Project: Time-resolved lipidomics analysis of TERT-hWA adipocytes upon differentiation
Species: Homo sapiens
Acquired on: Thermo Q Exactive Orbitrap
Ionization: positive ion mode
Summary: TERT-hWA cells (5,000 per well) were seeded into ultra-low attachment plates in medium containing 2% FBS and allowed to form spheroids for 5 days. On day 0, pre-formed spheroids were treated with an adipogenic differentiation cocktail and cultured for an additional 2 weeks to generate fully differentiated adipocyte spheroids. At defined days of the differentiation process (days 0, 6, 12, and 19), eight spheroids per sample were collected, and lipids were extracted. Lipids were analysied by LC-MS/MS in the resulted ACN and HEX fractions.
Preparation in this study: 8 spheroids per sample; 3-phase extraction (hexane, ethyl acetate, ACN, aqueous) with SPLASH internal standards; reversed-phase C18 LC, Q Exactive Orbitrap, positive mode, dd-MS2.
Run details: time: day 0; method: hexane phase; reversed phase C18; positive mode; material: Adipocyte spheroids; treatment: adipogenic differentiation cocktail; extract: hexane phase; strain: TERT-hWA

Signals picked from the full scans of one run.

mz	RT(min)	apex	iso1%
515.413	11.28	1.7e5	-
699.796	11.28	3.4e4	-
299.258	11.28	3.3e4	-
408.231	11.33	1.2e5	-
520.509	11.33	1.2e5	-
590.398	11.33	7.3e4	-
360.851	11.33	4.4e4	-
625.850	11.33	3.4e4	-
567.440	11.37	9.6e4	-
586.453	11.37	4.3e4	-
378.358	11.42	5.9e4	-
489.877	11.42	3.5e4	-
286.275	11.42	3.5e4	-
536.879	11.42	3.5e4	-
358.251	11.46	1.9e5	-
416.813	11.46	3.4e4	-
428.839	11.46	3.0e4	-
295.943	11.46	2.9e4	-
505.364	11.51	5.4e4	-
271.190	11.51	3.5e4	-
343.173	11.51	3.4e4	-
541.403	11.55	1.6e5	-
322.223	11.55	4.8e4	-
288.922	11.55	3.6e4	-
548.505	11.60	1.6e5	-
448.351	11.60	4.2e4	-
431.238	11.60	4.0e4	-
283.176	11.60	3.5e4	-
326.254	11.60	3.3e4	-
738.625	11.64	8.2e4	-
546.489	11.64	7.2e4	-
643.492	11.64	6.6e4	-
339.142	11.64	5.2e4	-
380.280	11.64	4.1e4	-
367.173	11.64	3.4e4	-
909.240	11.69	1.2e5	77
569.455	11.69	8.7e4	-
399.250	11.69	4.2e4	-
309.131	11.69	4.2e4	-
309.168	11.69	3.7e4	-
631.810	11.69	3.6e4	-
908.240	11.73	1.3e5	-
271.033	11.73	6.9e4	-
268.155	11.73	5.5e4	-
567.419	11.73	4.4e4	-
574.520	11.73	3.8e4	-
409.234	11.73	3.7e4	-
283.116	11.73	3.1e4	-
639.497	11.78	1.7e5	-
760.531	11.78	1.6e5	49
737.455	11.78	1.1e5	-
662.573	11.78	9.7e4	-
655.471	11.78	7.9e4	-
336.238	11.78	3.3e4	-
799.528	11.82	1.4e5	70
794.573	11.82	1.3e5	-
848.272	11.82	8.5e4	-
455.314	11.82	3.9e4	-
480.158	11.82	3.3e4	-
284.186	11.82	3.2e4	-
618.568	11.87	8.1e4	-
671.487	11.87	6.7e4	-
666.531	11.87	5.5e4	-
415.186	11.87	3.9e4	-
297.131	11.87	3.3e4	-
568.579	11.91	1.6e5	37
610.625	11.91	1.5e5	44
1096.047	11.91	1.3e5	72
562.518	11.91	1.1e5	-
596.610	11.91	8.9e4	-
949.795	11.91	5.8e4	-
538.800	11.91	5.0e4	-
296.243	11.91	4.4e4	-
290.160	11.91	4.2e4	-
288.922	11.91	3.7e4	-
628.194	11.91	3.6e4	-
954.756	11.91	3.5e4	-
273.139	11.91	3.2e4	-
404.265	11.91	2.9e4	-
257.137	11.96	4.2e4	-
300.254	11.96	4.2e4	-
393.287	11.96	3.8e4	-
309.284	11.96	3.6e4	-
557.864	11.96	3.4e4	-
712.235	12.00	9.2e4	-
532.531	12.00	8.0e4	-
713.236	12.00	7.4e4	-
402.825	12.00	5.5e4	-
268.176	12.00	4.9e4	-
311.184	12.00	4.1e4	-
615.477	12.04	1.9e5	-
372.136	12.04	1.8e5	-
640.834	12.04	6.4e4	-
448.291	12.04	6.1e4	-
352.103	12.04	4.7e4	-
462.147	12.04	4.7e4	-
574.518	12.09	9.6e4	-
552.536	12.09	8.1e4	-
766.779	12.09	3.9e4	-
560.422	12.09	3.8e4	-
